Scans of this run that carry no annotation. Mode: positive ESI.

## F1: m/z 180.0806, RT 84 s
77.004, 160;
79.020, 74;
80.017, 30;
84.995, 33;
91.022, 175;
92.014, 44;
93.039, 64;
94.034, 36;
97.940, 25;
103.025, 357;
105.015, 129;
105.038, 42;
106.037, 122;
107.020, 54;
120.053, 999;
121.036, 42;
121.057, 82;
134.033, 69;
160.018, 31

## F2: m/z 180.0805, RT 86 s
77.005, 81;
79.021, 23;
84.049, 43;
91.023, 125;
93.039, 53;
95.019, 55;
102.018, 21;
103.025, 580;
105.015, 62;
106.037, 53;
107.021, 53;
109.035, 20;
116.033, 24;
118.037, 23;
119.025, 32;
119.046, 39;
120.023, 19;
120.053, 999;
121.039, 57;
121.058, 32;
122.037, 18;
134.032, 49

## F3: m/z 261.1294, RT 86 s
77.004, 56;
83.057, 60;
84.048, 65;
86.065, 97;
91.023, 112;
95.054, 54;
98.947, 72;
107.021, 62;
109.073, 83;
118.038, 62;
119.057, 72;
120.053, 999;
123.054, 68;
132.055, 65;
137.070, 96;
146.034, 150;
147.041, 57;
147.059, 65;
151.062, 63;
154.098, 65;
157.060, 60;
164.082, 62;
165.067, 55;
180.084, 60;
188.052, 84;
188.993, 79;
245.079, 118;
261.128, 127

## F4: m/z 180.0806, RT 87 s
77.005, 47;
79.020, 26;
84.047, 57;
91.023, 160;
93.040, 66;
94.036, 23;
95.019, 32;
100.119, 17;
103.025, 530;
104.027, 30;
105.015, 83;
105.041, 27;
106.034, 28;
107.022, 26;
108.015, 28;
118.034, 20;
119.021, 33;
120.053, 999;
121.037, 49;
121.057, 67;
134.033, 78;
140.933, 25;
168.944, 21

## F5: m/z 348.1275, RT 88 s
84.013, 146;
86.065, 250;
91.023, 210;
95.018, 52;
102.024, 75;
116.042, 52;
119.023, 247;
125.997, 486;
127.007, 329;
142.096, 68;
144.041, 252;
157.050, 52;
157.113, 73;
158.073, 50;
161.067, 55;
162.052, 358;
173.106, 122;
183.070, 304;
184.081, 57;
185.078, 999;
186.077, 126;
217.060, 160;
229.116, 60;
233.096, 141;
245.057, 848;
246.063, 101;
261.055, 78;
304.132, 204

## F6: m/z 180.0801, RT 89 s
65.003, 13;
77.006, 111;
79.021, 71;
80.017, 26;
91.023, 90;
92.020, 14;
93.024, 17;
93.037, 21;
95.019, 67;
103.024, 476;
104.028, 45;
105.017, 77;
106.036, 36;
110.034, 16;
120.053, 999;
121.038, 41;
121.056, 65;
134.033, 32;
135.041, 15;
136.051, 33

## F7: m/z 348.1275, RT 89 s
84.012, 64;
86.065, 308;
102.024, 75;
117.044, 43;
119.021, 181;
120.052, 111;
125.998, 419;
127.005, 142;
136.052, 48;
144.041, 211;
157.109, 90;
162.052, 286;
170.059, 55;
183.069, 224;
184.073, 115;
185.077, 999;
186.079, 85;
187.068, 57;
203.086, 51;
217.059, 145;
229.099, 86;
233.096, 116;
245.057, 675;
246.064, 78;
247.052, 56;
289.049, 53;
304.137, 232;
305.140, 88

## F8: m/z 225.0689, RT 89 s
91.023, 168;
95.018, 47;
98.947, 45;
104.969, 31;
107.020, 104;
109.038, 56;
119.007, 74;
119.024, 207;
120.057, 35;
122.983, 51;
123.017, 115;
125.034, 41;
134.034, 126;
135.019, 476;
136.020, 53;
136.050, 955;
137.053, 141;
147.020, 65;
158.000, 91;
160.051, 35;
162.032, 442;
163.014, 136;
175.004, 125;
179.062, 37;
186.076, 35;
190.030, 999;
191.030, 117;
210.056, 56

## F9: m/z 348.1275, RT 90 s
69.036, 56;
72.045, 97;
86.064, 234;
91.023, 149;
102.024, 217;
119.022, 188;
120.022, 60;
125.998, 396;
127.004, 173;
142.098, 80;
144.040, 210;
157.111, 69;
162.054, 181;
173.108, 61;
182.061, 57;
183.072, 157;
183.093, 100;
184.074, 87;
185.077, 999;
185.106, 58;
186.079, 146;
201.106, 109;
217.061, 140;
229.100, 60;
233.095, 89;
245.057, 477;
246.062, 93;
304.135, 203

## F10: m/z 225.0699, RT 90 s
91.022, 175;
107.020, 62;
118.039, 26;
119.022, 149;
120.023, 27;
121.072, 27;
123.016, 177;
125.037, 34;
127.005, 55;
130.975, 39;
134.034, 120;
135.020, 443;
136.021, 57;
136.050, 915;
137.054, 102;
147.016, 43;
148.021, 32;
151.015, 32;
162.031, 354;
163.016, 156;
164.020, 48;
164.043, 34;
175.005, 129;
176.007, 28;
180.074, 29;
190.030, 999;
191.031, 100;
223.132, 31

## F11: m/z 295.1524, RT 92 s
86.066, 25;
91.023, 143;
92.027, 10;
107.021, 12;
118.036, 23;
119.021, 194;
120.023, 10;
120.053, 45;
121.037, 15;
132.074, 10;
136.050, 999;
137.054, 65

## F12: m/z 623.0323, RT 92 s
289.930, 48;
290.917, 43;
291.928, 44;
331.944, 76;
351.952, 69;
353.946, 42;
393.960, 185;
413.971, 105;
415.965, 128;
455.981, 144;
457.974, 56;
475.990, 166;
477.984, 305;
478.979, 40;
540.003, 865;
541.005, 85;
558.013, 226;
623.031, 999

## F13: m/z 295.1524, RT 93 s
86.064, 29;
91.023, 185;
107.019, 13;
109.038, 10;
118.037, 14;
119.021, 240;
120.026, 13;
120.053, 45;
121.038, 17;
136.050, 999;
137.054, 78

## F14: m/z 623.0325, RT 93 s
289.929, 56;
331.943, 92;
351.950, 56;
393.963, 166;
413.971, 125;
415.965, 98;
455.983, 163;
475.989, 166;
477.985, 295;
540.004, 904;
541.003, 93;
558.016, 287;
623.032, 999

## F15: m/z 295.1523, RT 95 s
86.065, 25;
91.023, 160;
92.026, 16;
107.020, 18;
110.042, 10;
118.037, 21;
119.021, 191;
120.025, 19;
120.055, 37;
121.038, 14;
136.050, 999;
137.053, 55

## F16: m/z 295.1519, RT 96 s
86.065, 11;
91.023, 154;
92.027, 12;
109.036, 11;
118.036, 21;
119.021, 201;
120.025, 23;
120.053, 20;
121.037, 14;
136.050, 999;
137.053, 76

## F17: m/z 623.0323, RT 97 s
289.928, 60;
331.941, 109;
351.949, 68;
393.963, 200;
413.971, 112;
415.965, 130;
455.985, 124;
475.991, 142;
477.984, 328;
478.986, 41;
540.003, 822;
541.007, 101;
558.014, 277;
623.032, 999

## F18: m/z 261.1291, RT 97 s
79.021, 30;
84.012, 39;
85.012, 25;
91.024, 79;
93.040, 39;
95.056, 76;
103.024, 189;
119.057, 71;
120.053, 999;
122.070, 53;
123.052, 47;
130.976, 33;
132.056, 35;
136.050, 35;
137.070, 69;
145.040, 36;
151.051, 34;
154.100, 124;
157.063, 38;
164.083, 33;
166.061, 27;
170.040, 39;
180.081, 34;
182.093, 33;
182.977, 32;
183.103, 39;
188.048, 33;
200.111, 27

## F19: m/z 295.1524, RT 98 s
86.065, 19;
91.023, 183;
92.026, 11;
109.035, 12;
118.037, 20;
119.022, 209;
120.026, 22;
120.054, 14;
121.036, 16;
132.075, 10;
136.050, 999;
137.052, 74

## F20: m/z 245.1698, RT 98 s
70.003, 45;
84.993, 100;
86.065, 999;
87.068, 104;
91.023, 65;
95.018, 45;
95.054, 78;
121.036, 48;
132.075, 69;
149.034, 48;
155.013, 47;
183.012, 60;
185.051, 173;
187.075, 49;
205.024, 53

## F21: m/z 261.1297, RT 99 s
71.013, 39;
72.048, 34;
77.007, 43;
83.053, 70;
84.926, 68;
89.007, 34;
91.022, 53;
93.041, 75;
95.053, 71;
103.024, 245;
105.043, 38;
109.073, 39;
114.976, 43;
119.056, 70;
120.053, 999;
121.036, 48;
132.045, 32;
136.090, 33;
137.072, 44;
139.050, 33;
146.036, 60;
152.084, 38;
154.098, 127;
164.085, 102;
169.054, 47;
182.095, 90;
188.051, 104;
261.129, 73

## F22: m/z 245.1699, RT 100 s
69.035, 100;
79.024, 76;
84.997, 79;
86.065, 999;
87.069, 110;
114.026, 38;
130.058, 45;
132.076, 52;
133.074, 50;
151.026, 39;
151.091, 43;
154.049, 51;
186.998, 48;
199.007, 41

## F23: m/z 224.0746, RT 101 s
91.022, 169;
103.025, 16;
109.036, 58;
118.037, 26;
119.023, 133;
122.034, 26;
123.017, 20;
127.004, 26;
130.973, 18;
136.050, 999;
137.054, 75;
146.035, 20;
147.020, 47;
148.993, 24;
161.005, 15;
163.012, 15;
165.028, 19;
176.122, 15;
190.028, 17;
222.168, 20

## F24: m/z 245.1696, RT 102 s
69.036, 91;
70.032, 51;
84.047, 110;
84.996, 104;
86.065, 999;
97.033, 46;
98.028, 52;
105.041, 48;
120.055, 71;
132.077, 59;
137.008, 45;
152.995, 63;
185.050, 69;
217.013, 71

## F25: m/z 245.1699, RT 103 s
69.036, 106;
84.047, 44;
84.931, 38;
84.996, 119;
86.065, 999;
87.067, 80;
96.015, 45;
98.946, 31;
107.019, 33;
107.058, 41;
112.049, 43;
116.992, 30;
129.074, 31;
130.061, 30;
132.076, 49;
138.981, 50;
152.999, 36;
183.084, 48;
187.076, 37;
209.030, 30

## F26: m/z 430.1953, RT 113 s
120.052, 33;
124.989, 63;
127.006, 168;
132.057, 29;
144.047, 24;
150.067, 34;
187.055, 20;
198.071, 43;
216.104, 35;
291.105, 83;
292.109, 21;
309.115, 557;
310.118, 131;
325.110, 78;
327.126, 999;
328.131, 200;
329.128, 85;
335.091, 41;
343.125, 49;
343.155, 59;
344.158, 26;
353.104, 59;
368.193, 71;
384.190, 27;
386.202, 305;
387.207, 86;
388.203, 22;
391.179, 21

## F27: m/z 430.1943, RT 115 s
70.033, 31;
86.064, 39;
124.990, 55;
127.004, 85;
140.041, 27;
264.106, 36;
291.100, 139;
292.105, 35;
307.098, 31;
309.115, 710;
310.116, 154;
311.110, 52;
325.111, 98;
327.126, 999;
328.129, 192;
329.124, 46;
335.094, 44;
343.121, 95;
343.155, 87;
344.157, 43;
353.106, 61;
368.190, 68;
371.115, 52;
373.166, 24;
384.194, 27;
386.202, 261;
387.209, 88;
388.198, 33

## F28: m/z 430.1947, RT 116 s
86.064, 31;
120.054, 34;
124.989, 57;
127.005, 143;
150.066, 30;
198.068, 29;
198.088, 38;
216.105, 47;
264.108, 26;
291.102, 94;
309.115, 757;
310.117, 177;
311.112, 72;
325.111, 95;
327.126, 999;
328.130, 217;
329.124, 42;
335.095, 47;
343.122, 81;
343.150, 63;
344.160, 31;
353.105, 64;
368.192, 56;
369.192, 32;
371.115, 35;
384.188, 29;
386.202, 330;
387.203, 79

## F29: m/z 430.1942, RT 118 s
86.065, 27;
124.990, 80;
127.005, 102;
150.067, 33;
161.068, 19;
216.102, 23;
263.105, 31;
291.102, 86;
292.103, 26;
307.097, 37;
309.115, 804;
310.117, 124;
311.112, 54;
325.109, 139;
327.126, 999;
328.129, 221;
329.127, 62;
335.096, 32;
343.125, 59;
343.152, 61;
344.157, 48;
353.110, 60;
368.193, 70;
371.118, 29;
386.203, 267;
387.205, 69;
388.202, 31;
430.196, 39

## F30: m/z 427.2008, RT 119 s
120.052, 56;
124.990, 58;
127.006, 128;
150.068, 55;
198.073, 71;
216.106, 59;
263.106, 42;
264.107, 59;
291.103, 115;
307.100, 58;
309.115, 870;
310.118, 79;
325.112, 102;
326.115, 37;
327.127, 999;
328.130, 141;
335.095, 57;
343.121, 58;
343.154, 217;
344.162, 40;
353.107, 59;
368.191, 90;
371.120, 50;
373.170, 61;
384.186, 63;
386.203, 258;
391.176, 83;
425.231, 50

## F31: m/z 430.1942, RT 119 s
72.046, 22;
86.064, 29;
116.043, 24;
120.053, 38;
124.991, 47;
125.998, 34;
127.006, 159;
150.068, 30;
198.071, 39;
198.093, 28;
216.105, 41;
263.109, 28;
291.103, 129;
307.098, 32;
309.115, 881;
310.117, 144;
311.112, 44;
325.111, 103;
327.126, 999;
328.128, 192;
329.129, 52;
335.094, 22;
343.122, 79;
353.109, 61;
368.190, 66;
384.184, 28;
386.204, 247;
387.207, 72

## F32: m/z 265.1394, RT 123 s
72.047, 397;
98.945, 27;
103.025, 46;
107.018, 79;
116.043, 76;
119.048, 22;
120.054, 999;
121.058, 75;
123.063, 44;
130.976, 46;
135.063, 21;
136.036, 42;
153.079, 76;
154.988, 22;
157.987, 32;
162.068, 34;
164.047, 37;
166.062, 137;
173.024, 22;
173.063, 22;
204.041, 23

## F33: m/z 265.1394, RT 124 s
72.047, 363;
73.052, 20;
93.038, 46;
98.943, 20;
101.954, 28;
103.025, 114;
105.043, 32;
116.044, 70;
117.044, 20;
119.022, 35;
120.053, 999;
121.059, 49;
123.016, 33;
134.034, 28;
136.036, 74;
146.037, 22;
151.026, 19;
153.075, 33;
155.020, 22;
162.975, 19;
166.038, 20;
166.064, 139;
167.067, 21;
185.029, 19;
187.015, 29;
188.999, 21;
208.039, 21;
213.038, 22

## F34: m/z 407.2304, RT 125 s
86.065, 282;
96.013, 116;
128.080, 73;
144.040, 85;
147.050, 70;
156.041, 59;
164.084, 410;
165.091, 65;
166.101, 66;
168.077, 80;
183.094, 101;
194.095, 127;
196.112, 270;
197.111, 99;
200.108, 112;
210.094, 123;
212.110, 337;
229.147, 77;
230.121, 999;
231.123, 149;
258.115, 62;
323.184, 933;
324.186, 195;
325.199, 82;
353.196, 115;
371.209, 354;
372.215, 78;
389.221, 77

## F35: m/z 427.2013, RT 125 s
116.043, 46;
124.990, 73;
127.005, 122;
136.050, 40;
150.068, 137;
182.097, 37;
198.094, 62;
216.104, 180;
244.081, 56;
263.105, 53;
291.104, 146;
309.114, 871;
310.119, 102;
325.112, 44;
327.126, 999;
328.129, 85;
335.095, 59;
343.122, 78;
343.155, 167;
344.158, 46;
345.165, 35;
353.108, 93;
368.190, 127;
371.119, 40;
386.203, 311;
387.203, 36;
391.174, 53;
425.229, 107

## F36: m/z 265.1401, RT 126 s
72.047, 460;
84.996, 19;
91.023, 42;
93.028, 17;
95.054, 29;
98.945, 30;
103.023, 84;
105.042, 21;
116.042, 54;
120.053, 999;
121.055, 105;
124.066, 17;
135.090, 22;
136.037, 37;
146.071, 20;
149.036, 44;
153.076, 17;
165.028, 24;
166.064, 154;
169.038, 19;
175.090, 18;
183.001, 20

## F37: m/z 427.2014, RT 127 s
124.989, 55;
127.005, 139;
150.066, 140;
166.064, 37;
180.081, 42;
182.095, 37;
198.094, 67;
216.105, 222;
291.103, 104;
292.108, 54;
309.115, 719;
310.115, 114;
323.184, 33;
327.126, 999;
328.128, 81;
335.094, 30;
343.123, 71;
343.153, 199;
344.158, 45;
353.105, 76;
368.189, 74;
371.116, 37;
373.165, 56;
386.202, 249;
387.200, 30;
391.174, 82;
409.194, 30;
425.230, 99

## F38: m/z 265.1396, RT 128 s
72.047, 347;
84.929, 15;
93.040, 25;
103.025, 50;
107.020, 17;
116.044, 31;
119.060, 11;
120.053, 999;
121.058, 66;
123.063, 26;
131.023, 58;
134.035, 15;
136.039, 47;
145.040, 11;
153.078, 57;
166.064, 147;
167.068, 26;
177.114, 12;
179.097, 11;
187.102, 12;
188.103, 13;
191.037, 17;
203.041, 17;
207.038, 13;
220.113, 14;
226.105, 12

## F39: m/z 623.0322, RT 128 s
269.922, 38;
287.936, 40;
290.915, 37;
331.943, 95;
351.950, 51;
353.939, 43;
393.963, 179;
413.968, 78;
415.966, 104;
455.982, 150;
457.980, 41;
475.988, 142;
477.987, 316;
540.003, 795;
541.007, 73;
558.014, 268;
623.031, 999

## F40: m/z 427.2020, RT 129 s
120.054, 27;
124.989, 58;
127.007, 136;
136.049, 42;
150.068, 185;
166.064, 35;
180.077, 26;
182.096, 33;
198.093, 70;
216.102, 258;
217.105, 43;
244.080, 49;
291.103, 79;
292.102, 32;
309.114, 718;
310.116, 87;
325.110, 33;
327.126, 999;
328.126, 116;
343.154, 242;
344.155, 46;
353.107, 57;
368.191, 111;
373.170, 51;
386.203, 277;
387.201, 46;
391.179, 55;
425.231, 83

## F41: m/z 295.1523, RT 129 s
86.065, 14;
91.023, 171;
92.027, 17;
118.038, 25;
119.022, 202;
120.024, 19;
121.037, 12;
136.050, 999;
137.053, 84

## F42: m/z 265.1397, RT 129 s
70.033, 11;
72.047, 452;
73.051, 40;
91.023, 27;
103.024, 70;
107.019, 12;
116.043, 57;
120.053, 999;
121.057, 80;
123.017, 17;
131.020, 11;
132.054, 16;
136.034, 25;
149.034, 17;
153.080, 48;
158.092, 12;
166.064, 186;
167.064, 20;
189.018, 14;
189.109, 13

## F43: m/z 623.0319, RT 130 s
289.931, 55;
331.940, 77;
351.950, 59;
353.948, 41;
393.961, 161;
413.969, 118;
415.966, 102;
455.981, 137;
457.976, 49;
475.988, 161;
477.983, 349;
478.974, 39;
540.003, 919;
541.009, 65;
558.015, 294;
559.019, 46;
623.031, 999

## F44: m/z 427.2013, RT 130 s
124.990, 44;
127.006, 109;
136.051, 35;
150.067, 139;
180.080, 61;
182.095, 37;
198.094, 55;
216.105, 152;
217.108, 58;
244.079, 47;
263.106, 31;
265.139, 36;
291.103, 101;
309.115, 721;
310.119, 102;
327.126, 999;
328.128, 147;
343.122, 51;
343.153, 227;
344.158, 67;
353.108, 67;
368.189, 73;
371.119, 32;
373.166, 39;
386.203, 279;
387.203, 48;
391.179, 58;
425.231, 57

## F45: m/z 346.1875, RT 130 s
84.011, 237;
86.064, 999;
87.024, 95;
102.027, 131;
120.050, 99;
127.062, 159;
128.043, 153;
129.038, 76;
132.076, 80;
141.078, 244;
143.090, 91;
144.042, 357;
152.044, 107;
155.055, 79;
155.095, 267;
157.109, 510;
162.054, 142;
169.075, 127;
183.091, 133;
186.100, 156;
187.106, 71;
199.160, 143;
200.121, 93;
201.104, 86;
215.088, 113;
215.123, 295;
230.123, 86;
265.139, 85

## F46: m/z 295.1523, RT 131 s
91.023, 188;
92.027, 17;
107.020, 11;
118.037, 17;
119.022, 199;
120.025, 20;
121.038, 12;
136.050, 999;
137.053, 76

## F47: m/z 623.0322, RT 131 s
289.929, 57;
331.942, 81;
351.952, 61;
393.963, 209;
413.968, 117;
415.966, 128;
455.983, 115;
457.977, 45;
475.988, 177;
477.986, 329;
478.987, 42;
540.004, 822;
541.007, 76;
558.015, 277;
623.032, 999

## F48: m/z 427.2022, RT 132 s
120.052, 27;
124.990, 58;
125.996, 35;
127.006, 189;
136.049, 48;
150.066, 75;
166.063, 29;
180.081, 42;
198.093, 34;
216.104, 89;
244.080, 27;
291.104, 96;
309.115, 681;
310.116, 106;
327.126, 999;
328.129, 114;
335.097, 40;
343.121, 44;
343.154, 109;
344.160, 33;
353.104, 48;
355.160, 32;
368.193, 66;
373.168, 33;
386.202, 294;
387.206, 49;
391.177, 26;
425.228, 76

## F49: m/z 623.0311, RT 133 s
290.915, 38;
331.944, 75;
351.951, 71;
393.963, 181;
413.969, 94;
415.965, 101;
455.981, 124;
457.982, 40;
475.987, 139;
477.985, 257;
478.981, 44;
540.004, 702;
541.005, 69;
558.014, 224;
623.032, 999

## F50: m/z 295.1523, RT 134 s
86.066, 11;
91.022, 156;
92.027, 13;
103.022, 10;
107.019, 13;
118.038, 27;
119.022, 226;
120.027, 12;
120.053, 15;
121.040, 24;
123.053, 19;
130.055, 12;
131.062, 14;
136.050, 999;
137.053, 115;
138.032, 12;
147.015, 12;
156.056, 14;
164.974, 14;
193.066, 11;
204.121, 12;
215.130, 11

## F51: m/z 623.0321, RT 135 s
289.932, 57;
331.944, 97;
351.948, 50;
393.963, 154;
413.972, 88;
415.966, 110;
455.983, 146;
457.979, 44;
475.989, 152;
477.985, 326;
478.981, 45;
540.003, 820;
541.008, 78;
558.015, 243;
623.031, 999

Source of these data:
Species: Clitocybe salmonilamella
Mass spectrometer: impact HD
Study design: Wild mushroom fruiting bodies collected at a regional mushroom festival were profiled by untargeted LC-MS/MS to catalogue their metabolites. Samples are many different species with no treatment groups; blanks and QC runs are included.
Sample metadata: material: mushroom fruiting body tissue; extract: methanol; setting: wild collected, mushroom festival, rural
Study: Mount Pisgah Mushrooms 2019 Samples
Keywords: Mushrooms, Mount Pisgah
